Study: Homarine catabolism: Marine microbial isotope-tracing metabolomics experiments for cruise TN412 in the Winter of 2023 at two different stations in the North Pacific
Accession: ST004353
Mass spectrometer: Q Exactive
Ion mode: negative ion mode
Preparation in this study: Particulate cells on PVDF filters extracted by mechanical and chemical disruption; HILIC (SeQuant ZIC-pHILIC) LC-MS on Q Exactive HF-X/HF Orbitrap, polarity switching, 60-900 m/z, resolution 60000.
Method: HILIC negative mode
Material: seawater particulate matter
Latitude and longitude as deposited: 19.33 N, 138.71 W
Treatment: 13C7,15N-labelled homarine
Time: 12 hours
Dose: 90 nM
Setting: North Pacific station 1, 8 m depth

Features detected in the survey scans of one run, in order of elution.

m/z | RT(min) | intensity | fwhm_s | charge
84.008 | 24.06 | 2.3e5 | 20 | -
182.056 | 24.06 | 1.3e5 | 29 | -
214.081 | 24.06 | 1.3e5 | 16 | -
189.041 | 24.06 | 7.1e4 | 23 | -
78.918 | 24.06 | 6.7e4 | 16 | -
93.045 | 24.06 | 6.2e4 | 15 | -
168.077 | 24.06 | 5.0e4 | 42 | -
80.964 | 24.08 | 4.5e5 | 6 | -
146.071 | 24.08 | 9.9e4 | 38 | -
166.025 | 24.08 | 6.2e4 | 16 | -
92.013 | 24.08 | 6.0e4 | 35 | -
93.028 | 24.08 | 6.0e4 | 31 | -
186.078 | 24.08 | 5.9e4 | 40 | -
301.904 | 24.08 | 5.9e4 | 4 | -
130.014 | 24.08 | 5.1e4 | 12 | -
268.918 | 24.08 | 4.9e4 | 8 | -
233.068 | 24.08 | 4.8e4 | 5 | -
81.045 | 24.09 | 4.8e5 | 18 | -
94.979 | 24.09 | 3.3e5 | 12 | -
100.003 | 24.09 | 2.1e5 | 19 | -
407.869 | 24.09 | 6.1e4 | 5 | -
61.987 | 24.11 | 4.7e5 | 5 | -
239.923 | 24.11 | 1.1e5 | 18 | -
142.061 | 24.11 | 6.5e4 | 13 | -
76.969 | 24.11 | 4.6e4 | 6 | -
354.887 | 24.12 | 9.9e4 | 5 | -
184.062 | 24.12 | 4.7e4 | 11 | -
345.888 | 24.14 | 1.4e5 | 6 | -
292.906 | 24.14 | 9.6e4 | 14 | -
110.035 | 24.15 | 4.9e5 | 6 | -
504.834 | 24.15 | 1.3e5 | 12 | -
194.057 | 24.15 | 1.0e5 | 30 | -
167.045 | 24.15 | 9.4e4 | 29 | -
365.884 | 24.15 | 9.1e4 | 6 | -
112.050 | 24.15 | 8.1e4 | 17 | -
140.034 | 24.15 | 6.6e4 | 13 | -
493.837 | 24.15 | 5.5e4 | 6 | -
84.021 | 24.15 | 4.6e4 | 14 | -
100.003 | 24.17 | 2.5e5 | 27 | -
484.837 | 24.17 | 1.1e5 | 11 | -
